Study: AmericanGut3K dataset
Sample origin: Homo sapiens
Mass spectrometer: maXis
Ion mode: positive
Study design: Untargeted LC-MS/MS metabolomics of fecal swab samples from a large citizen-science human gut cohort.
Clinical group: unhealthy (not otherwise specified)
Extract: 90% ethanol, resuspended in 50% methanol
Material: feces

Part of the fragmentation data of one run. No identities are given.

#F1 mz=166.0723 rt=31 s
small peaks: m/z 82.9970	103.0510	119.0461	121.0256	122.0578	123.0474	123.0679	125.0542	125.9871	138.0562	147.0388	150.0398	151.0645	157.0694
mid-size peaks: m/z 84.9598	124.0518	149.0447
big peaks: m/z 166.0739

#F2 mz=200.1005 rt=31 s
small peaks: m/z 124.0506	136.9223	145.9424	146.1178	153.0851	158.9641	183.0885
mid-size peaks: m/z 96.0795	136.0349	137.9646	138.1013	141.1082	176.9740	177.9730	182.0906	184.0616	185.0376
big peaks: m/z 200.0984

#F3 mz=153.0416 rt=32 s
small peaks: m/z 97.9901	134.0605
mid-size peaks: m/z 87.0496	110.0363	121.0824	130.0161	130.9872	136.0136
big peaks: m/z 153.0410

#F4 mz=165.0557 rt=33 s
big peaks: m/z 84.0446	91.0550	91.8985	92.0160	107.0699	116.0132	118.9421	119.0514	122.0715	123.0441	124.0498	124.0840	136.9496	142.9679	147.0432	149.0413	151.0593	165.0523

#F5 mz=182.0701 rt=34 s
small peaks: m/z 120.0592	137.0633	154.0795	168.9802
mid-size peaks: m/z 91.0567	97.9689	113.9637	147.0442	159.9675	166.0587
big peaks: m/z 119.0483	123.0438	136.0750	165.0539

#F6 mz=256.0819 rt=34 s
mid-size peaks: m/z 108.0135	111.0735	127.0450	135.0662	136.0059	144.0278	163.0535	164.0672	180.0992	220.0827	231.9333	233.0312	236.9019	238.0732	239.0880	239.1550
big peaks: m/z 126.0215	256.0831

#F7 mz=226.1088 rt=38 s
mid-size peaks: m/z 96.0435	134.0598	147.0649	151.0928	165.0576	166.0987	179.0690	180.0806	180.1003	190.0872	196.0604	207.0876	208.0553	214.1133	217.0969
big peaks: m/z 226.1075

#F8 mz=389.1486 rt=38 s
mid-size peaks: m/z 122.0668	144.0602	149.1066	167.0775	175.1187	184.0943	205.0550	212.0884	223.1127	271.1082	280.0489	291.0725	316.1114	329.1302	350.3409	367.1268	387.1318
big peaks: m/z 389.1482

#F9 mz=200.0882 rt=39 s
small peaks: m/z 84.9616	128.0698	176.1175	181.1001	183.1113
mid-size peaks: m/z 83.0530	128.9504	136.0793	137.0941	154.1217	158.9606	171.0846	173.0868	176.0057	184.0704	187.1005	198.1104
big peaks: m/z 200.0877

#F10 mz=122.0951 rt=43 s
mid-size peaks: m/z 84.9619	107.0715	116.9639	118.1364	119.0278	120.0243
big peaks: m/z 122.0963

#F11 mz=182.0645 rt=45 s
mid-size peaks: m/z 103.0390	113.9650	139.9613	154.0634	158.9739	165.0391	180.0473
big peaks: m/z 97.9701	119.0711	131.9734	141.9603	148.0394	153.0622	159.9692	164.0674	165.0752	166.0504	177.9778

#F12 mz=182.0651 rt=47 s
mid-size peaks: m/z 107.0718	110.0608	112.0461	113.9650	119.0703	126.0275	130.9650	136.0726	138.0990	147.0633	158.9771	164.0669	165.0759	165.1609	167.0409
big peaks: m/z 97.9705	159.9678	182.0667

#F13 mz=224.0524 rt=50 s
small peaks: m/z 164.0592	217.0686	224.0488
mid-size peaks: m/z 80.0536	96.0438	121.0565	132.0739	134.0591	159.9692	161.0117	162.0157	163.0555	167.0399	178.0856	198.9530	206.0490
big peaks: m/z 162.0537

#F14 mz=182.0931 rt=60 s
mid-size peaks: m/z 84.9634	113.9601	119.0775	127.0008	127.9762	136.0523	136.0907	140.9634	141.0010	141.9603	145.9302	147.0598	150.9566	157.9720	158.9754	160.9145
big peaks: m/z 131.9726	159.9689

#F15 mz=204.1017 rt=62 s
mid-size peaks: m/z 75.0262	100.9878	103.9979	126.9645	129.0687	130.0302	158.0960	174.9836	181.0378	186.9562
big peaks: m/z 204.0998

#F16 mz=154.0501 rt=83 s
small peaks: m/z 131.9713
mid-size peaks: m/z 78.9975	126.0512	141.0051
big peaks: m/z 154.0479

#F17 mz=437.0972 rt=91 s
small peaks: m/z 90.9801	217.9934	235.0775	298.0979
mid-size peaks: m/z 146.0615	181.0988	202.0159	224.0493	225.0490	231.0446
big peaks: m/z 230.0416

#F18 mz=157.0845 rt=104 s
mid-size peaks: m/z 90.0168	106.9938	116.9765	125.0014	126.9603	128.0218	134.0417
big peaks: m/z 157.0823

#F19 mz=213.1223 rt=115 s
mid-size peaks: m/z 89.0613	107.0714	133.0842	177.1093	196.1265
big peaks: m/z 195.1212	213.1227

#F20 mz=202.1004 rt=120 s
mid-size peaks: m/z 74.9911	82.0753	120.9539	156.0820	159.9451	165.0740	172.1055	174.1851	179.0163	180.0599	183.0618	184.0832	185.1269	187.0211	193.1374
big peaks: m/z 202.0995

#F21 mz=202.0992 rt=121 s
small peaks: m/z 86.0998	115.9806	121.0972	154.0913	155.0765	155.1051	155.9727	183.0510	188.0655	196.9631
mid-size peaks: m/z 115.0322	143.1100	165.0997	167.0473	183.0765	184.0321	184.0815
big peaks: m/z 202.0997

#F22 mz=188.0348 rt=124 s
mid-size peaks: m/z 105.9342	114.0304	124.0243	125.0578	135.9441	141.9073	143.0716	144.0303	144.0796	146.9622	151.1107	154.9635	160.0906	181.9312
big peaks: m/z 118.0639	142.0316	146.0586	188.0373

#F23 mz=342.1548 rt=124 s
mid-size peaks: m/z 99.8970	152.1068	162.0989	180.1021	184.0777	192.1050	201.9880	212.0892	212.1338	224.1176	225.9757	226.0744	231.0744	240.1559	306.1328	340.0932	340.1419
big peaks: m/z 342.1573

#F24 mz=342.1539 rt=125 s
mid-size peaks: m/z 115.0403	142.0792	154.0498	177.0806	180.0998	188.1088	193.0921	202.1246	245.1346	250.0194	281.1474	282.1614	306.1454	319.0291	323.1739	324.1414	340.1590
big peaks: m/z 342.1557

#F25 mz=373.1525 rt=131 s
mid-size peaks: m/z 125.0390	159.0285	178.1041	198.1487	240.1044	252.1174	269.1384	270.1234	279.0461	289.1036	309.1344	314.1573	326.1605	342.1446	355.1394	357.1557	371.1679
big peaks: m/z 373.1560

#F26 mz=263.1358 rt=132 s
big peaks: m/z 261.1297	263.1346

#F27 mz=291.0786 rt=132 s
mid-size peaks: m/z 81.0356	114.0553	133.0151	136.0782	144.1031	147.0553	173.9974	201.1221	216.1204	247.0538	247.1227	251.0788	259.0267	265.0954	289.1505
big peaks: m/z 275.1134	289.0875	291.0797

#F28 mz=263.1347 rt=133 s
big peaks: m/z 261.1294	263.1342

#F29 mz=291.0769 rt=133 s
mid-size peaks: m/z 99.0439	114.0529	150.0520	165.0403	173.0575	177.0428	187.0780	195.0525	207.0562	221.0685	225.1022	226.1076	231.0818	236.1176	261.1417	275.1097	276.1191
big peaks: m/z 289.0887

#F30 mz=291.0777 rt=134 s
small peaks: m/z 148.0616	222.0455	261.0442
mid-size peaks: m/z 84.0453	123.0695	136.0758	143.0253	159.0552	177.0741	183.1763	231.0856	249.0590	265.0929	275.1180	281.1654	289.1834
big peaks: m/z 289.0890	291.0820

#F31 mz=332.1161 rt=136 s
mid-size peaks: m/z 93.0768	116.0764	141.0621	169.0685	181.1106	184.0131	209.1082	225.1119	226.0900	227.0801	237.1327	254.0439	263.0915	296.0909	316.1077
big peaks: m/z 180.1015	272.0976	332.1118

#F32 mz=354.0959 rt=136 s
big peaks: m/z 81.0737	99.0471	116.0728	123.0450	125.0572	171.9776	177.0660	191.0831	258.0109	272.0391	303.0380	307.1077	311.1470	320.1429	330.0537	339.0756	352.1566	352.1890

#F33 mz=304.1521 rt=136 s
mid-size peaks: m/z 89.0579	98.9741	111.0400	119.0156	143.0783	147.0791	152.0729	184.0727	195.1013	223.1089	235.0434	235.1152	276.1193	278.0419	287.1403
big peaks: m/z 275.1193	302.1397	304.1499

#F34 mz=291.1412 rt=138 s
mid-size peaks: m/z 114.0548	126.0546	130.0511	157.0959	160.0994	174.0392	178.0748	179.1173	202.0889	231.1458	267.0996	272.0598	274.1192	275.1159	276.1176	289.1530	289.1811
big peaks: m/z 291.1403

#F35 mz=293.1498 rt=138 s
mid-size peaks: m/z 110.0608	114.0539	120.0746	130.0665	133.0723	152.1054	166.0837	170.0479	210.1072	248.1305	252.1014	265.1518	267.0885	273.1644	276.1305	278.1027
big peaks: m/z 291.1388	293.1503

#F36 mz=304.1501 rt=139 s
big peaks: m/z 107.9245	142.0838	158.0565	175.0974	188.1250	194.1301	207.1562	214.0826	215.1288	217.1023	229.0744	238.0877	242.1496	257.0352	259.0810	275.1102	287.1103	302.1244

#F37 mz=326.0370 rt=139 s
mid-size peaks: m/z 103.0779	177.1378	178.0889	194.1028	232.0336	233.0402	246.0427	250.1057	261.0342	264.0000	267.0214	279.9978	282.1139	308.0218	308.1078	308.1471	324.2008
big peaks: m/z 326.0403

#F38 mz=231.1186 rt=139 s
small peaks: m/z 183.0988
mid-size peaks: m/z 84.0466	102.0557	132.0812	155.0793	158.0821	171.0701	172.0714	176.0791	198.1136	211.0551	212.0910	216.0750	220.8789	223.1261	225.9794
big peaks: m/z 231.1189

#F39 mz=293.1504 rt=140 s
big peaks: m/z 84.0465	84.0822	98.1274	117.0732	120.0819	142.0721	147.0904	151.0415	158.0948	166.0825	182.1019	205.0899	230.1133	266.9371	274.1910	278.1105	280.1603	291.1372

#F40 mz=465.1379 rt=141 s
mid-size peaks: m/z 169.0897	180.1200	195.0606	200.0833	221.1132	235.1080	245.0991	247.1700	313.1318	319.0857	349.1079	352.1529	383.1225	418.1598	441.5208	462.1203	463.1979
big peaks: m/z 465.1389

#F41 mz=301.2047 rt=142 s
mid-size peaks: m/z 89.0606	133.0856	177.1113	284.1780
big peaks: m/z 283.1739

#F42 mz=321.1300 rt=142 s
mid-size peaks: m/z 261.1290
big peaks: m/z 319.1363	321.1292

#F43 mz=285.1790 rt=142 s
small peaks: m/z 107.0695
mid-size peaks: m/z 90.0642	134.0896	177.1123	178.1136	239.1470	285.1810
big peaks: m/z 89.0605	133.0857	283.1749

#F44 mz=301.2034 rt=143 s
mid-size peaks: m/z 133.0857	177.1111	284.1780
big peaks: m/z 89.0604	283.1743

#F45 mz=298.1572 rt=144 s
small peaks: m/z 103.0749	195.1199	239.1492
mid-size peaks: m/z 87.0453	131.0696	147.0639	163.0967	175.0963	191.0906	251.1453	269.1558	279.1437
big peaks: m/z 89.0605	103.0395	133.0854	177.1118	283.1748

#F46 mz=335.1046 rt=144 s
mid-size peaks: m/z 275.1089	276.1128	277.0948
big peaks: m/z 333.1155	335.1056

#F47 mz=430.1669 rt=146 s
mid-size peaks: m/z 137.0873	165.0766	195.1166	215.0662	246.1315	288.1426	296.1133	306.1541	343.1547	389.0398	414.1286	415.1703	428.1557
big peaks: m/z 136.0749	164.0700	182.0793	287.1399	305.1461

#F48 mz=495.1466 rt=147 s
small peaks: m/z 133.0296	175.0819	184.1050	187.0651	196.0921	210.0440	296.1515	316.1163	317.1341	394.2131	410.1449	443.9279	490.3446	492.1239
mid-size peaks: m/z 375.1916	493.1762	493.2073
big peaks: m/z 495.1526

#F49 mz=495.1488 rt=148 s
small peaks: m/z 170.0520	180.1099	226.9341	239.0857	262.1212	275.0717	276.1166	331.1218	368.1931	386.1399	415.2371
mid-size peaks: m/z 169.0604	375.1966	376.1871	406.0962	492.2255	493.2116
big peaks: m/z 495.1483

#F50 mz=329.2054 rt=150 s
small peaks: m/z 329.2022
mid-size peaks: m/z 90.0630	134.0896	178.1155	221.1376	239.1478	283.1729
big peaks: m/z 89.0604	133.0856	177.1115	327.2002

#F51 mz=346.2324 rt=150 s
mid-size peaks: m/z 177.1109	183.0780	329.2064	344.2303
big peaks: m/z 89.0603	133.0856	327.2007	328.2034

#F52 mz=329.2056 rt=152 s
small peaks: m/z 87.0455	107.0705	329.2094
mid-size peaks: m/z 90.0638	134.0884	221.1370	239.1483	283.1737
big peaks: m/z 89.0603	133.0851	177.1118	327.2002

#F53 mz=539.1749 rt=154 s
small peaks: m/z 111.0483	147.0798	184.0458	195.0709	228.1070	239.1064	243.0893	243.1144	267.1429	318.1921	377.1422	420.2237	437.2426	519.2831	536.2231
mid-size peaks: m/z 419.2272	537.2340
big peaks: m/z 539.1746

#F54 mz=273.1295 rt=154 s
small peaks: m/z 97.0295	100.0765	106.0484	161.0096	162.0761	167.0261	181.0464	186.0856	206.0764	215.0807	226.0882	226.1389	227.0844	228.0438	232.0414	263.0684	263.1400
big peaks: m/z 273.1294

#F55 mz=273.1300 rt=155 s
small peaks: m/z 75.0395	115.0307	115.0469	117.0532	119.0474	140.0156	149.1050	152.0582	156.0102	169.1032	180.1117	205.1268	221.1310	228.1618	242.1368	244.0571	257.1107
big peaks: m/z 273.1292

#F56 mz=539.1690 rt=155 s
mid-size peaks: m/z 142.9490	149.0579	151.0770	159.0025	250.1037	276.0913	277.1467	306.1058	316.1305	317.0639	407.0795	419.2182	453.1836	523.2466	536.2972	537.2039	537.2522
big peaks: m/z 539.1757

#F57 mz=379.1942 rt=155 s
mid-size peaks: m/z 96.9431	153.0606	188.0847	201.1264	204.0916	209.0973	228.2125	264.1768	271.0795	284.0992	336.0357	343.0993	359.1798	363.1881	373.1378	377.2129
big peaks: m/z 377.1347	379.1917

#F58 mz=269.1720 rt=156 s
mid-size peaks: m/z 93.0719	111.0864	121.0886	147.1155	151.1030	173.1322	179.1030	189.1256	191.1460	195.1411	207.1365	215.1386	225.1225	230.1007	233.1450	251.1624	267.1372
big peaks: m/z 269.1725

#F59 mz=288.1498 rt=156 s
mid-size peaks: m/z 127.0301	143.0677
big peaks: m/z 97.0657	108.0673	167.0723	186.1517	187.1183	192.1059	198.0884	216.0773	228.1069	242.1461	255.1049	269.1887	270.9750	272.1067	276.0521	288.1457

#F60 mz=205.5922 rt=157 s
small peaks: m/z 142.9049	163.0509	171.8933	182.0630
mid-size peaks: m/z 139.0500	145.0174	148.0556	152.0566	172.0795	175.0714	181.0364	181.0857	189.0461	196.0849
big peaks: m/z 126.0432	161.0643	163.0258	183.0775

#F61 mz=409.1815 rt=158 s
mid-size peaks: m/z 349.1809
big peaks: m/z 407.1880	409.1828

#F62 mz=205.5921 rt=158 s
small peaks: m/z 126.0458	152.0581	164.0310	181.0791
mid-size peaks: m/z 139.0520	145.0177	148.0568	162.0670	163.0273	184.0776	189.0423
big peaks: m/z 161.0647	183.0772

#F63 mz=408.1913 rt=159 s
mid-size peaks: m/z 350.1868
big peaks: m/z 349.1825	408.1918

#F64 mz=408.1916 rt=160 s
mid-size peaks: m/z 350.1854
big peaks: m/z 349.1829	408.1914

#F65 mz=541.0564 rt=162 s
mid-size peaks: m/z 157.0145	272.0316	273.0268
big peaks: m/z 156.0109	271.0310

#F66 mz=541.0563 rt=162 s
mid-size peaks: m/z 157.0131	272.0326	273.0290
big peaks: m/z 156.0109	271.0310

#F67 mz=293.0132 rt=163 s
small peaks: m/z 207.0650	235.0941	291.0936
mid-size peaks: m/z 81.0529	101.0268	125.0749	137.1185	173.0813	175.0731	194.1174	239.1667	247.0184	248.0372	248.1640	251.0802	277.1235	291.1690
big peaks: m/z 293.0153

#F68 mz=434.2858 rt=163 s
small peaks: m/z 417.2574
mid-size peaks: m/z 177.1111	221.1375	416.2568
big peaks: m/z 89.0604	133.0855	415.2531	432.2800

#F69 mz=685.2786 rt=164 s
mid-size peaks: m/z 89.0604	133.0849	156.0115	177.1104	271.0315	416.2581
big peaks: m/z 415.2521

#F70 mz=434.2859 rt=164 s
small peaks: m/z 417.2591
mid-size peaks: m/z 177.1117	221.1365	227.1038	416.2559
big peaks: m/z 89.0605	133.0858	415.2531	432.2796

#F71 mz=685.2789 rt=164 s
mid-size peaks: m/z 89.0600	133.0851	156.0096	177.1132	271.0308	283.1738	371.2281	416.2554
big peaks: m/z 415.2539

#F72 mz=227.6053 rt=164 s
small peaks: m/z 126.0453	148.0531
mid-size peaks: m/z 139.0524	174.0753	181.0359	184.0854	206.0933	225.0624
big peaks: m/z 145.0160	161.0634	163.0285	183.0755	189.0423	205.0901	207.0544

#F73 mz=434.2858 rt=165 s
small peaks: m/z 417.2585
mid-size peaks: m/z 177.1115	221.1362	416.2569
big peaks: m/z 89.0606	133.0858	415.2536	432.2801

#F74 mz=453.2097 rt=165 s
mid-size peaks: m/z 393.2095	453.2109
big peaks: m/z 451.2149
